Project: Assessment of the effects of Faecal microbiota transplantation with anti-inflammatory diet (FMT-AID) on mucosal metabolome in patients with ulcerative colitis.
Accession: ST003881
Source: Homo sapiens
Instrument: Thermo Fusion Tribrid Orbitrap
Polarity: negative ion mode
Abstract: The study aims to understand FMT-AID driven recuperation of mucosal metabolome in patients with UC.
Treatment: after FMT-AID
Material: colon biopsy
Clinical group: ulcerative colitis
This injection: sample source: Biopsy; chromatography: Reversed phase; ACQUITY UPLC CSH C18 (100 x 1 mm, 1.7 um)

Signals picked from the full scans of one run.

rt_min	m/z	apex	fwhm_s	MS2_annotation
7.93	301.145	3.2e5	7	C18H21O4-
7.96	89.024	1.0e6	9
7.99	315.124	7.3e5	7	C18H19O5-
7.99	313.108	3.7e5	9	C18H17O5-
8.02	91.003	5.2e6	16
8.02	171.066	8.4e5	12	C8H11O4-
8.05	129.056	2.4e5	140
8.08	151.040	1.9e5	12
8.11	91.004	4.9e6	7
8.11	408.196	2.2e5	7	C20H30N3O4S-
8.14	343.140	4.3e6	11	C16H23O8-
8.14	333.111	3.4e5	11
8.14	243.030	2.2e5	7
8.17	173.082	2.4e5	9
8.17	261.134	1.9e5	7	C12H21O6-
8.20	297.135	5.1e5	12	C15H21O6-
8.23	91.003	5.2e6	11
8.23	89.024	1.1e6	12
8.29	91.004	4.9e6	7
8.29	193.051	3.9e6	9
8.32	261.038	3.7e5	9
8.35	91.003	4.9e6	11
8.35	112.986	8.3e5	12
8.38	222.077	2.1e6	27	C11H12NO4-
8.38	352.057	6.9e5	9	4'-O-Demethyl pantoprazole sulfide, C15H13F2N3O3S [M-H]-
8.41	187.098	2.7e6	9	Azelaic acid, C9H16O4 [M-H]-
8.41	137.024	5.2e5	21	C7H5O3-
8.41	209.080	1.9e5	9
8.44	145.087	2.2e5	9
8.44	501.213	1.7e5	9
8.47	91.004	4.9e6	9
8.47	359.125	3.3e5	9	C18H19N2O6-
8.50	112.986	8.7e5	9
8.50	367.213	2.1e5	9
8.56	317.151	1.7e5	12
8.59	199.098	1.8e5	11
8.62	112.985	9.9e5	11
8.64	297.113	1.7e6	7
8.64	360.109	3.6e5	7
8.64	333.090	3.4e5	7
8.64	429.065	2.6e5	7
8.64	277.108	1.8e5	11	C15H17O5-
8.64	343.119	1.7e5	7	C19H19O6-
8.70	130.944	7.5e5	99
8.73	91.003	4.9e6	16
8.79	89.024	9.1e5	110	C3H5O3-
8.79	201.113	9.1e5	9	Sebacic acid, C10H18O4 [M-H]-
8.85	112.985	1.1e6	25
8.88	91.003	4.7e6	7
8.91	236.093	3.2e5	27	C12H14NO4-
8.94	228.161	3.1e5	7
8.94	367.018	2.4e5	27	C15H8N2NaO8-
8.97	299.031	1.0e7	36	C14H7N2O6-
9.09	179.071	2.5e5	9	C10H11O3-
9.12	242.944	2.0e5	114
9.15	112.985	1.1e6	28
9.15	215.129	3.3e5	7
9.15	221.082	2.6e5	9
9.18	91.003	4.5e6	21
9.18	299.165	4.9e5	9
9.18	227.129	2.4e5	11
9.24	242.176	5.2e6	7	C13H24NO3-
9.24	130.944	1.2e6	32
9.24	310.164	3.4e5	5
9.27	313.120	5.2e5	9	C17H17N2O4-
9.27	369.228	3.0e5	11	C20H33O6-
9.27	615.187	2.9e5	11	C34H31O11-
9.27	251.129	2.8e5	7	C14H19O4-
9.30	390.250	1.1e6	7	C19H36NO7-
9.30	193.087	7.4e5	7
9.30	380.221	2.0e5	7
9.33	253.145	4.0e5	9	C14H21O4-
9.33	251.093	2.1e5	11
9.33	207.103	2.0e5	9
9.36	351.218	3.6e6	9	C20H31O5-
9.36	229.145	8.3e5	9	C12H21O4-
9.36	329.234	3.9e5	9
9.36	419.205	2.5e5	9
9.36	269.140	1.8e5	9
9.36	387.195	1.7e5	5	C20H32ClO5-
9.38	116.928	1.1e6	41
9.38	660.168	8.1e5	7
9.38	309.171	5.2e5	7	C17H25O5-
9.38	265.148	2.5e5	25
9.38	173.118	2.2e5	9	C9H17O3-
9.41	353.233	4.0e5	9	C20H33O5-
9.41	513.245	3.1e5	7
9.41	131.944	1.9e5	123
9.41	429.213	1.9e5	7
9.47	374.245	4.6e6	11	C21H32N3O3-
9.47	367.213	7.8e5	7	C20H31O6-
9.47	280.062	4.8e5	9
9.50	420.251	3.2e7	11	C22H34N3O5-
9.50	91.004	3.2e6	7
9.50	297.120	3.4e5	7
9.53	459.202	3.2e5	9
9.56	116.928	9.7e5	96
9.56	410.222	6.1e5	12
9.56	437.240	3.6e5	11
9.59	293.176	5.3e6	9
9.59	309.171	1.8e6	7	C17H25O5-
9.59	130.944	1.6e6	28
9.59	506.196	5.4e5	11
9.59	239.129	3.1e5	7	C13H19O4-
9.59	361.163	2.2e5	9
9.59	668.428	2.0e5	7
9.59	236.105	1.8e5	7
9.62	91.004	4.1e6	12
9.62	320.223	3.1e5	5	C19H30NO3-
9.65	568.362	1.3e6	27
9.65	333.207	5.8e5	11
9.68	597.177	1.6e6	7	C34H29O10-
9.68	187.134	9.0e5	7	C10H19O3-
9.68	243.160	8.8e5	7	Brassylic acid, C13H24O4 [M-H]-
9.71	395.244	4.5e6	7	C22H35O6-
9.71	91.003	4.2e6	12
9.71	459.203	7.1e5	9
9.71	345.228	6.7e5	7	C18H33O6-
9.71	431.221	5.1e5	7
9.71	441.249	3.8e5	7	C23H37O8-
9.71	393.228	2.8e5	7
9.71	379.249	1.9e5	11
9.71	449.174	1.8e5	9
9.74	194.082	2.6e5	9
9.74	450.299	2.4e5	23	C22H45NO6P-
9.74	270.208	1.8e5	7
9.77	351.218	6.0e5	9	C20H31O5-
9.77	507.272	2.2e5	9
9.80	435.250	1.9e7	7	C23H35N2O6-
9.80	471.227	8.6e5	7	C23H36ClN2O6-
9.80	291.160	2.7e5	7	C17H23O4-
9.80	503.237	2.4e5	7	C24H36N2NaO8-
9.83	215.165	3.3e5	7	C12H23O3-
9.86	390.240	3.8e6	9	C21H32N3O4-
9.86	433.235	9.7e5	7
9.86	522.191	1.9e5	9
9.89	387.287	5.1e5	5
9.89	267.114	3.9e5	7	C16H15N2O2-
9.92	327.233	6.7e5	25
9.95	480.310	6.6e6	21
9.95	281.155	7.8e5	7
9.95	548.297	2.0e5	20
9.98	303.233	3.1e6	21
9.98	266.104	1.6e6	7
10.01	435.275	3.9e5	7	C25H39O6-
10.01	311.223	3.6e5	9
10.04	100.933	1.2e6	48
10.07	437.291	3.4e6	11	C25H41O6-
10.07	313.239	2.9e5	11
10.07	459.273	2.8e5	12	C25H40NaO6-
10.10	130.944	1.5e6	41
10.10	279.197	7.5e5	7	FA 17:3;O, C17H28O3 [M-H]-
10.10	233.155	7.3e5	9
10.13	115.921	1.3e6	126
10.13	279.233	2.6e5	20	C18H31O2-
10.13	132.923	2.4e5	96
10.13	365.270	2.0e5	9
10.16	391.285	2.3e6	12	C24H39O4-
10.16	335.223	4.4e5	12
10.16	483.333	2.3e5	9
10.16	277.145	1.9e5	7
10.19	343.249	3.4e5	7	C19H35O5-
10.19	453.286	3.3e5	7	C25H41O7-
10.19	407.280	1.7e5	9
10.22	221.155	2.3e5	7
10.25	265.148	5.8e5	89	C12H26O4S [M-H]-
10.25	448.307	2.4e5	14
10.28	315.254	4.7e5	9	C18H35O4-
10.30	91.003	4.2e6	11
10.30	317.212	6.8e5	9
10.30	451.354	1.8e5	7
10.33	269.212	2.8e5	11
10.33	497.349	2.2e5	11
10.33	417.241	1.8e5	75
10.33	594.378	1.7e5	16	LPC 20:1, C28H56NO7P [M+HCOO]-
10.36	506.325	4.8e5	12
10.36	524.300	3.5e5	59	LPS 18:0, C24H48NO9P [M-H]-
10.39	271.228	8.8e5	12	C16H31O3-
10.42	295.228	4.1e6	7
10.42	91.003	3.3e6	5
10.42	481.365	2.3e6	7
10.42	389.270	9.6e5	7	C24H37O4-
10.42	435.275	4.6e5	7	C25H39O6-
10.42	567.311	3.0e5	5
10.42	471.336	2.1e5	5
10.42	498.355	2.1e5	7
10.45	250.145	4.6e5	7
10.45	293.212	2.3e5	11
10.45	346.145	2.2e5	7
10.48	319.228	1.3e7	9
10.48	387.215	3.0e5	9	C21H32NaO5-
10.51	91.003	3.5e6	5
10.51	343.228	1.5e6	9
10.51	276.161	7.7e5	7	C16H22NO3-
10.51	317.213	5.8e5	9
10.54	512.299	2.0e6	7	LPC 14:0, C22H46NO7P [M+HCOO]-
10.57	91.003	4.2e6	20
10.57	424.247	4.4e5	7
10.57	419.302	2.3e5	9
10.57	481.354	2.1e5	18
10.57	417.286	1.7e5	11
10.60	297.244	1.0e6	9
10.60	100.933	9.4e5	7
10.60	562.315	1.9e5	7	LPC 18:3, C26H48NO7P [M+HCOO]-
10.63	542.312	4.1e5	18	C31H44NO7-
10.63	347.172	2.3e5	7
10.66	437.291	1.3e7	7	C25H41O6-
10.66	391.286	1.1e7	7
10.66	783.578	1.8e6	7	C48H79O8-
10.66	345.244	6.3e5	9
10.66	321.244	5.4e5	11
10.66	459.273	5.1e5	11	C25H40NaO6-
10.66	427.262	4.1e5	7
10.72	538.315	2.8e6	11
10.72	450.263	1.1e6	9	LPE 16:1, C21H42NO7P [M-H]-
10.75	500.278	2.2e6	9
10.75	524.278	5.0e5	18	LPE 22:6, C27H44NO7P [M-H]-
10.75	551.386	2.1e5	7	Antioxidant 1024, C34H52N2O4 [M-H]-
10.78	464.315	3.2e6	12	C23H47NO6P-
10.78	257.212	2.0e5	11	C15H29O3-
10.78	243.197	1.9e5	7
10.81	325.184	2.4e6	77	C18H29O3S-
10.81	311.169	2.2e6	87	C17H27O3S-
10.81	526.315	1.7e6	7
10.81	339.200	1.4e6	71
10.81	297.153	9.2e5	75	C16H25O3S-
10.84	115.921	1.0e6	11
10.84	100.933	1.0e6	14
10.84	347.259	8.9e5	9
10.84	438.263	6.1e5	11
10.84	436.343	4.9e5	7	C26H46NO4-
10.84	329.249	2.1e5	12
10.87	297.244	1.4e6	7
10.87	588.331	9.9e5	7	LPC 20:4, C28H50NO7P [M+HCOO]-
10.87	526.294	3.4e5	20	LPE 22:5, C27H46NO7P [M-H]-
10.90	299.259	1.8e7	9
10.90	564.331	4.8e6	11	LPC 18:2, C26H50NO7P [M+HCOO]-
10.90	367.247	2.1e5	9
10.93	476.278	2.1e6	9	LPE 18:2, C23H44NO7P [M-H]-
10.99	552.331	4.8e5	7
10.99	502.294	1.9e5	9
11.02	333.257	1.2e6	103	C18H38O3P-
11.02	249.150	1.1e6	9	C15H21O3-
11.02	466.330	4.1e5	11
11.02	434.268	3.0e5	9
11.02	464.278	2.7e5	7	C22H43NO7P-
11.02	513.275	2.1e5	114	C23H47O8P2-
11.05	608.318	2.0e5	14
11.11	540.331	2.3e7	11
11.11	91.004	3.5e6	7
11.11	495.309	4.0e5	14
11.11	422.268	2.9e5	9
11.14	271.228	2.5e5	11
11.16	452.278	1.1e7	11	LPE 16:0, C21H44NO7P [M-H]-
11.19	421.296	4.6e6	9	C25H41O5-
11.19	375.291	3.8e5	9	C24H39O3-
11.19	870.624	2.1e5	7
11.22	91.003	3.8e6	11
11.22	526.318	1.2e6	20	C31H44NO6-
11.22	460.283	6.5e5	9	C23H43NO6P-
11.22	281.249	2.3e5	16
11.22	174.956	2.2e5	14
11.28	566.347	1.3e7	9	LPC 18:1, C26H52NO7P [M+HCOO]-
11.28	91.003	3.3e6	7
11.28	695.428	2.1e5	9	Antioxidant 697, C40H60N2O8 [M-H]-
11.34	478.294	1.6e7	11	LPE 18:1, C23H46NO7P [M-H]-
11.34	91.003	3.5e6	14
11.34	403.307	2.0e5	14
11.37	115.921	1.1e6	11
11.37	434.292	2.2e5	23	C25H40NO5-
11.40	91.004	3.4e6	9
11.40	524.336	9.9e5	9	C25H51NO8P-
11.40	616.362	3.5e5	7	LPC 22:4, C30H54NO7P [M+HCOO]-
11.40	285.244	3.4e5	9
11.40	528.310	1.7e5	9
11.43	271.228	2.8e6	9	C16H31O3-
11.43	554.346	7.1e5	16
11.49	436.284	2.3e7	12	C21H43NO6P-
11.49	301.217	1.7e6	9
11.49	504.271	2.4e5	16
11.49	873.575	1.7e5	7	C42H87N2O12P2-
11.55	592.362	1.3e6	11	LPC 20:2, C28H54NO7P [M+HCOO]-
11.55	466.294	6.9e5	12	LPE 17:0, C22H46NO7P [M-H]-
11.55	376.286	1.8e5	12
11.58	526.351	1.4e6	11	C25H53NO8P-
11.58	449.312	1.7e5	9
11.61	438.299	2.0e6	11
11.61	504.310	6.6e5	11	LPE 20:2, C25H48NO7P [M-H]-
11.67	91.003	3.9e6	14
11.67	130.944	1.7e6	25
11.67	100.933	1.5e6	21
11.67	568.362	8.3e5	9
11.67	580.362	2.1e5	9	LPC 19:1, C27H54NO7P [M+HCOO]-
11.70	462.299	1.0e7	14	C23H45NO6P-
11.70	530.287	1.8e5	20	C24H46NNaO8P-
11.73	480.310	2.1e6	12
11.76	91.004	3.2e6	9
11.76	325.184	1.8e6	53
11.76	311.169	1.7e6	53	C17H27O3S-
11.79	100.933	2.1e6	7
11.79	115.921	2.0e6	27
11.79	297.153	8.0e5	53	C16H25O3S-
11.79	265.148	5.3e5	52	C12H26O4S [M-H]-
11.82	91.003	3.7e6	12
11.82	375.275	4.3e5	14
11.82	365.246	2.4e5	14
11.85	450.299	1.4e6	12	C22H45NO6P-
11.85	552.367	8.1e5	12
11.85	510.323	7.2e5	27	C31H44NO5-
11.88	130.944	2.6e6	14
11.88	115.921	2.3e6	14
11.88	100.933	2.3e6	9
11.88	116.928	1.2e6	23
11.88	112.985	1.1e6	21
11.88	192.929	1.7e5	43
11.91	464.315	4.7e5	14
11.91	131.944	3.1e5	44
11.94	116.921	2.8e5	46
11.94	110.976	1.7e5	82
11.96	130.944	2.7e6	16
11.96	101.934	2.9e5	46
11.99	132.923	4.7e5	48
12.02	100.933	2.4e6	20
12.02	115.921	2.4e6	18
12.05	91.004	4.0e6	11
12.11	116.928	1.7e6	18
12.14	91.003	4.3e6	5
12.14	112.985	1.5e6	18
12.17	232.059	2.7e5	27
12.20	130.944	2.1e6	23
12.20	115.921	2.0e6	25
12.23	112.986	1.4e6	14
12.29	112.985	1.4e6	23
12.44	89.024	1.0e6	14
12.47	116.928	1.8e6	55
12.47	102.957	1.8e5	82
12.59	221.947	3.8e5	75
12.65	91.003	5.1e6	50
12.65	89.024	1.2e6	14
12.88	112.985	1.1e6	20
13.00	91.004	5.1e6	7
13.03	89.024	1.4e6	9	C3H5O3-
13.12	91.004	4.9e6	7
13.12	116.928	1.4e6	29
13.18	91.003	5.1e6	9
13.42	91.003	5.1e6	11
13.42	89.024	1.5e6	23	C3H5O3-
13.45	112.985	1.1e6	22
13.54	91.004	4.9e6	7
13.60	91.003	5.1e6	9
13.66	89.024	1.6e6	28	C3H5O3-
13.69	91.004	5.0e6	14
13.75	91.003	5.0e6	18
13.89	96.960	7.6e5	77
